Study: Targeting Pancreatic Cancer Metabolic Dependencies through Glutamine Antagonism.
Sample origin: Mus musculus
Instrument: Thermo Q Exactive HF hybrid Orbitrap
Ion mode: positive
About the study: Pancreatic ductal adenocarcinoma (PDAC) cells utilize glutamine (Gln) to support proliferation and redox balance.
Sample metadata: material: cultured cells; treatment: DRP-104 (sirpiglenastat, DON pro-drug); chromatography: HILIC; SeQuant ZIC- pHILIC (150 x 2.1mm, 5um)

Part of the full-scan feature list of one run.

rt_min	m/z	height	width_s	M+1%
9.16	121.0873	2.6e5	5	-
9.16	78.0159	2.0e5	14	-
9.16	78.0383	2.0e5	5	-
9.16	116.0253	1.8e5	5	-
9.16	78.0271	1.7e5	5	-
9.16	589.1699	1.6e5	13	32
9.16	311.1785	1.1e5	18	-
9.16	417.2686	8.6e4	12	-
9.16	121.9622	8.3e4	11	-
9.16	121.8738	8.0e4	13	-
9.16	153.0537	6.9e4	14	-
9.16	113.1075	6.3e4	29	-
9.18	116.0577	1.6e5	10	-
9.18	78.0406	1.1e5	8	-
9.18	115.7752	1.1e5	11	-
9.18	116.3675	1.0e5	19	-
9.18	121.8900	6.0e4	36	-
9.18	122.0702	4.1e4	9	-
9.20	78.0284	2.1e5	6	-
9.20	517.1668	2.0e5	20	-
9.20	124.0885	2.0e5	8	-
9.20	219.0184	1.7e5	17	-
9.20	160.0342	1.6e5	18	-
9.20	116.4529	1.4e5	9	-
9.20	78.0377	9.6e4	12	-
9.20	121.9439	8.3e4	6	-
9.20	121.8525	5.7e4	27	-
9.20	328.0615	5.6e4	21	-
9.20	119.0781	5.3e4	10	-
9.20	146.1650	4.4e4	24	-
9.22	121.9396	2.7e5	10	-
9.22	78.0392	2.6e5	8	-
9.22	121.8956	2.0e5	21	-
9.22	78.0384	1.6e5	10	-
9.22	121.8940	1.4e5	5	-
9.22	116.1180	1.4e5	8	-
9.22	78.0044	1.3e5	14	-
9.22	138.0525	1.2e5	5	-
9.22	78.0493	9.6e4	14	-
9.22	122.0356	9.1e4	15	-
9.22	79.0423	8.3e4	31	-
9.22	252.0473	6.0e4	34	-
9.22	225.0318	3.8e4	9	-
9.24	78.0162	2.5e5	10	-
9.24	78.0503	1.3e5	12	-
9.24	74.0729	1.2e5	12	-
9.24	78.0052	1.2e5	23	-
9.24	78.0330	8.9e4	18	-
9.24	461.1370	6.3e4	29	-
9.24	216.7444	5.8e4	26	-
9.24	78.0733	4.8e4	24	-
9.26	78.0168	3.0e5	5	-
9.26	123.0553	2.7e5	5	-
9.26	132.1019	2.7e5	14	-
9.26	78.0277	2.6e5	12	-
9.26	86.0969	2.2e5	13	-
9.26	487.6765	2.0e5	22	-
9.26	333.1709	1.6e5	13	-
9.26	371.1211	1.1e5	18	-
9.26	120.0802	1.0e5	8	-
9.26	78.0308	9.4e4	9	-
9.26	328.1604	9.0e4	20	-
9.26	78.0336	7.8e4	18	-
9.26	78.0434	7.6e4	18	-
9.26	115.6898	7.4e4	18	-
9.26	487.8623	7.1e4	15	-
9.26	121.7921	6.6e4	9	-
9.26	77.9824	4.5e4	41	-
9.26	73.0889	4.4e4	12	-
9.26	252.1434	3.7e4	55	-
9.28	130.2121	2.2e5	13	-
9.28	115.7997	2.1e5	12	-
9.28	116.3428	1.9e5	12	-
9.28	78.0132	9.1e4	15	-
9.28	241.1540	8.7e4	20	-
9.28	71.0628	8.0e4	19	-
9.28	87.2691	5.2e4	41	-
9.28	78.0520	5.0e4	10	-
9.31	122.0607	2.3e5	9	-
9.31	487.6828	2.1e5	10	-
9.31	138.0525	1.4e5	9	-
9.31	130.1423	1.3e5	26	-
9.31	70.0766	1.1e5	8	-
9.31	221.0167	9.1e4	15	-
9.31	78.0189	7.8e4	8	-
9.31	487.5029	7.3e4	28	-
9.31	163.0534	7.3e4	36	-
9.31	157.0970	7.0e4	10	-
9.31	121.9118	6.3e4	26	-
9.31	68.0502	6.3e4	14	-
9.31	121.9510	6.0e4	40	-
9.31	78.0472	5.6e4	47	-
9.31	77.9936	5.6e4	21	-
9.31	121.8885	5.2e4	16	-
9.31	78.0037	4.6e4	31	-
9.31	341.2455	4.3e4	26	-
9.31	70.0870	3.6e4	12	-
9.33	121.8976	3.0e5	9	-
9.33	78.0170	2.9e5	8	-
9.33	78.0287	2.4e5	6	-
9.33	78.0062	1.2e5	6	-
9.33	121.9633	1.1e5	18	-
9.33	231.1332	1.0e5	22	-
9.33	78.0434	6.6e4	21	-
9.35	78.0400	1.9e5	5	-
9.35	78.0513	1.3e5	8	-
9.35	194.0476	7.9e4	22	-
9.35	78.0447	6.4e4	14	-
9.35	115.1233	6.1e4	9	-
9.35	93.7667	5.6e4	29	-
9.37	78.0173	2.7e5	9	-
9.37	121.9419	2.6e5	6	-
9.37	78.0282	2.3e5	10	-
9.37	129.7070	1.5e5	28	-
9.37	130.5102	1.5e5	10	-
9.37	130.6131	1.3e5	10	-
9.37	130.0534	8.9e4	10	-
9.37	940.9812	8.6e4	17	-
9.37	189.1233	5.7e4	21	-
9.39	130.1899	1.3e5	12	-
9.39	121.8745	1.0e5	29	-
9.39	78.0453	7.3e4	30	-
9.39	656.2501	5.2e4	28	-
9.39	77.9940	4.7e4	23	-
9.39	174.1596	4.0e4	8	-
9.41	78.0276	2.3e5	9	-
9.41	78.0505	1.3e5	18	-
9.41	78.0047	9.9e4	9	-
9.41	190.1072	6.4e4	30	-
9.41	163.1326	6.1e4	42	-
9.43	121.9405	2.1e5	7	-
9.43	78.0384	1.8e5	8	-
9.43	940.7822	9.7e4	11	-
9.43	796.6167	6.9e4	18	-
9.43	158.1538	5.5e4	30	-
9.46	121.9637	9.2e4	13	-
9.46	121.9298	7.2e4	21	-
9.46	855.6199	6.7e4	10	-
9.46	487.8547	6.0e4	44	-
9.46	212.2056	5.1e4	21	-
9.46	131.2165	4.3e4	17	-
9.48	121.8969	2.5e5	10	-
9.48	78.0391	2.4e5	9	-
9.48	74.0971	1.8e5	45	-
9.48	123.0554	9.7e4	10	-
9.48	83.0609	7.4e4	14	-
9.48	78.0444	6.7e4	16	-
9.48	244.0938	6.3e4	22	-
9.48	146.1651	5.7e4	23	-
9.48	129.9145	5.5e4	19	-
9.48	130.4040	5.3e4	19	-
9.48	212.8259	4.1e4	21	-
9.50	129.8081	2.8e5	23	-
9.50	130.4822	2.6e5	13	-
9.50	130.5113	2.6e5	14	-
9.50	212.1499	1.7e5	8	-
9.50	168.0686	1.5e5	18	-
9.50	78.0053	1.2e5	22	-
9.50	783.5681	8.8e4	21	-
9.50	177.0869	6.5e4	23	-
9.50	212.7674	6.0e4	21	-
9.50	93.7686	5.2e4	36	-
9.50	366.1316	4.8e4	11	-
9.53	129.7092	7.8e4	19	-
9.53	144.0655	7.1e4	22	-
9.53	121.9476	6.9e4	13	-
9.53	121.9030	6.0e4	20	-
9.53	212.8280	5.6e4	23	-
9.53	941.3832	5.4e4	18	-
9.53	78.0738	3.6e4	19	-
9.55	130.6135	1.5e5	17	-
9.55	121.9217	1.2e5	14	-
9.55	121.9440	1.1e5	9	-
9.55	129.0918	6.9e4	11	-
9.55	808.5796	5.8e4	24	-
9.55	193.0945	5.5e4	17	-
9.55	790.6202	5.1e4	25	-
9.55	787.6656	5.0e4	19	-
9.55	487.8644	5.0e4	8	-
9.57	121.9204	2.3e5	8	-
9.57	121.8979	2.3e5	10	-
9.57	226.0445	2.2e5	18	-
9.57	121.9431	2.1e5	4	-
9.57	78.0175	1.8e5	12	-
9.57	144.0963	1.5e5	14	-
9.57	88.0762	1.3e5	19	-
9.57	204.0627	1.3e5	14	-
9.57	78.0406	1.3e5	5	-
9.57	78.0292	1.2e5	7	-
9.57	103.9557	1.1e5	41	-
9.57	437.1314	9.9e4	18	-
9.57	78.0062	8.9e4	5	-
9.57	78.0521	8.3e4	16	-
9.57	941.2829	7.0e4	16	-
9.57	170.0923	6.6e4	18	-
9.57	212.2069	6.6e4	36	-
9.57	121.9652	6.1e4	15	-
9.57	230.1131	6.0e4	18	-
9.57	121.9321	4.4e4	15	-
9.57	121.9032	4.1e4	25	-
9.57	260.0578	3.9e4	10	-
9.59	78.0398	2.3e5	9	-
9.59	423.1812	2.0e5	37	15
9.59	130.1741	2.0e5	31	-
9.59	173.0813	1.6e5	15	-
9.59	487.6819	1.4e5	17	-
9.59	121.0650	1.2e5	17	-
9.59	447.1587	1.2e5	36	-
9.59	126.0662	8.3e4	19	-
9.59	420.3304	7.3e4	7	-
9.59	218.1132	6.9e4	12	-
9.59	924.3327	6.9e4	12	-
9.59	243.0946	6.3e4	15	-
9.59	252.0947	6.2e4	11	-
9.59	748.6160	5.9e4	23	-
9.59	137.0594	5.5e4	9	-
9.59	93.7693	4.7e4	37	-
9.59	111.0810	4.3e4	15	-
9.59	487.5069	4.1e4	5	-
9.61	118.0653	2.8e5	16	-
9.61	121.9422	2.2e5	12	-
9.61	78.0285	1.8e5	10	-
9.61	101.0696	1.8e5	15	-
9.61	132.1019	1.3e5	37	-
9.61	251.0537	8.6e4	45	-
9.61	78.0512	8.2e4	23	-
9.61	182.1252	6.8e4	15	-
9.61	193.1333	5.6e4	7	-
9.61	307.0640	4.4e4	15	-
9.61	77.9941	4.1e4	24	-
9.61	216.7467	3.8e4	9	-
9.61	121.8304	3.6e4	12	-
9.63	98.0781	2.8e5	17	-
9.63	212.0384	1.9e5	27	-
9.63	940.8895	7.4e4	14	-
9.63	252.0479	7.1e4	24	-
9.63	138.0548	6.7e4	17	-
9.63	194.1124	6.3e4	17	-
9.63	130.0712	5.3e4	10	-
9.63	128.0709	5.2e4	28	-
9.63	120.0808	4.3e4	20	-
9.65	121.9398	2.1e5	7	-
9.65	130.5114	2.0e5	11	-
9.65	78.0383	1.8e5	5	-
9.65	78.0269	1.3e5	5	-
9.65	130.2640	7.9e4	10	-
9.65	129.0924	5.2e4	11	-
9.65	153.0406	4.6e4	10	-
9.65	355.2870	4.3e4	9	-
9.65	103.0546	4.2e4	14	-
9.67	130.1059	2.5e5	7	-
9.67	146.0811	1.7e5	15	-
9.67	129.0664	3.9e4	10	-
9.67	121.9523	3.9e4	24	-
9.67	339.6197	3.8e4	25	-
9.69	78.0391	1.8e5	14	-
9.69	78.0165	1.8e5	15	-
9.69	130.4822	1.5e5	11	-
9.69	144.0963	8.5e4	7	-
9.69	198.0889	7.6e4	17	-
9.69	121.8748	6.2e4	14	-
9.69	137.0460	4.3e4	48	-
9.69	167.0607	4.2e4	5	-
9.71	160.1332	1.0e5	15	-
9.71	111.0555	3.7e4	24	-
9.73	121.9207	1.8e5	6	-
9.73	78.0179	1.4e5	6	-
9.73	78.0410	1.3e5	7	-
9.73	78.0295	9.7e4	5	-
9.73	138.0551	9.2e4	13	-
9.73	237.9106	6.0e4	33	-
9.73	121.8759	5.5e4	13	-
9.73	73.0890	4.6e4	6	-
9.73	150.0772	4.5e4	5	-
9.73	207.0971	3.6e4	19	-
9.75	121.8984	1.4e5	5	-
9.75	88.0762	1.3e5	66	-
9.75	121.9431	1.1e5	6	-
9.75	398.2382	6.5e4	16	-
9.77	487.6873	9.5e4	26	-
9.77	261.0535	6.4e4	10	-
9.77	139.0501	5.7e4	68	-
9.77	78.0059	5.3e4	14	-
9.77	769.5888	5.0e4	50	-
9.77	100.1124	4.9e4	40	-
9.80	247.1283	2.1e5	13	-
9.80	130.1059	1.5e5	5	-
9.80	78.0397	1.4e5	10	-
9.80	78.0171	1.3e5	5	-
9.80	199.6234	1.2e5	15	23
9.80	244.0788	7.9e4	16	-
9.80	212.0332	4.4e4	16	-
9.80	113.0711	3.9e4	19	-
9.80	121.9310	3.6e4	9	-
9.82	402.1428	8.4e4	24	-
9.82	150.0775	6.9e4	17	-
9.82	252.0483	6.2e4	28	-
9.82	129.0665	4.7e4	5	-
9.82	283.1221	4.4e4	20	-
9.84	178.0402	1.4e5	22	-
9.84	194.1175	4.2e4	83	-
9.86	174.0331	2.2e5	24	-
9.86	371.1119	2.0e5	15	-
9.86	130.5114	8.9e4	10	-
9.86	243.1083	7.9e4	16	-
9.86	582.1991	6.3e4	14	-
9.88	72.0815	1.7e5	37	-
9.88	121.8988	9.6e4	6	-
9.88	213.1233	8.8e4	16	-
9.88	78.0183	8.8e4	16	-
9.88	121.9423	8.7e4	31	-
9.88	186.0760	5.2e4	37	-
9.88	236.0805	5.0e4	54	-
9.88	343.2330	4.0e4	19	-
9.90	244.1286	2.9e5	14	11
9.90	204.0867	1.5e5	20	-
9.90	212.0336	6.2e4	10	-
9.90	211.3654	5.9e4	11	-
9.90	190.1073	4.6e4	30	-
9.90	375.2223	4.1e4	14	-
9.92	128.9538	1.9e5	34	-
9.92	212.0393	1.6e5	45	-
9.92	136.0617	1.3e5	32	-
9.92	384.1786	4.5e4	18	-
9.94	121.8971	7.7e4	5	-
9.96	212.1516	1.9e5	28	-
9.96	247.0741	1.8e5	12	11
9.96	193.1334	3.8e4	18	-
9.99	596.2149	2.2e5	15	21
9.99	212.0402	1.3e5	12	-
9.99	405.1980	6.2e4	56	-
9.99	277.0884	6.0e4	18	-
10.01	344.0901	2.4e5	12	13
10.01	142.0863	4.3e4	56	-
10.01	387.1232	3.7e4	16	-
10.05	386.1309	1.0e5	17	-
10.05	121.9200	9.3e4	12	-
10.05	228.2316	3.6e4	71	-
10.10	247.0573	2.6e5	12	-
10.10	269.0389	1.1e5	12	-
10.10	399.1220	5.4e4	12	-
10.10	180.0867	4.2e4	14	-
10.10	167.0525	3.6e4	5	-
10.12	74.0244	1.5e5	13	-
10.12	78.0386	7.0e4	5	-
10.12	204.0089	6.8e4	13	-
10.12	163.1329	6.0e4	50	-
10.12	559.1567	5.6e4	14	-
10.12	421.1033	3.8e4	13	-
10.12	160.1808	3.7e4	43	-
10.14	102.0553	9.6e4	13	-
10.14	210.0176	8.9e4	13	-
10.14	377.1399	7.7e4	9	-
10.14	147.9836	6.5e4	34	-
10.14	158.1540	3.9e4	29	-
10.14	190.1075	3.7e4	45	-
10.16	348.0693	2.4e5	13	10
10.16	145.9855	1.4e5	56	-
10.16	75.0270	1.1e5	13	-
10.16	172.0671	7.9e4	13	-
10.16	121.9397	6.7e4	5	-
10.16	270.1188	6.3e4	18	-
10.16	109.0813	5.0e4	11	-
10.18	103.9557	1.1e5	29	-
10.18	164.9948	1.0e5	9	-
10.18	229.1905	3.8e4	20	-
10.18	254.0689	3.6e4	20	-
10.21	213.0152	1.1e5	13	-
10.21	617.2179	9.5e4	16	23
10.21	204.0869	8.3e4	21	-
10.21	100.0761	6.5e4	23	-
10.21	256.9791	6.4e4	13	-
10.21	224.1123	5.6e4	30	-
10.21	234.9975	5.1e4	12	-
10.21	147.0763	4.5e4	17	-
10.23	118.0864	2.5e5	16	-
10.23	212.1500	1.4e5	10	-
10.23	222.0972	6.1e4	38	-
10.23	78.0173	5.9e4	12	-
10.23	422.1045	5.6e4	16	-
10.23	384.1488	5.2e4	23	-
10.23	212.0341	4.9e4	17	-
10.25	151.0293	5.5e4	15	-
10.27	201.0158	2.8e5	10	-
10.27	252.0485	6.0e4	21	-
10.27	78.0285	5.3e4	12	-
10.29	222.9975	1.3e5	10	-
10.29	98.9846	1.1e5	27	-
10.29	349.1166	8.9e4	27	-
10.29	117.0660	4.2e4	20	-
10.31	416.1546	5.6e4	14	-
10.31	78.0399	5.5e4	12	-
10.31	199.1805	4.7e4	43	-
10.31	275.1343	4.5e4	16	-
10.31	78.0283	4.4e4	27	-
10.34	121.9426	5.3e4	6	-
10.34	205.0147	3.7e4	14	-
10.36	227.0497	5.7e4	8	-
10.36	163.0713	4.4e4	14	-
10.36	291.1080	3.7e4	12	-
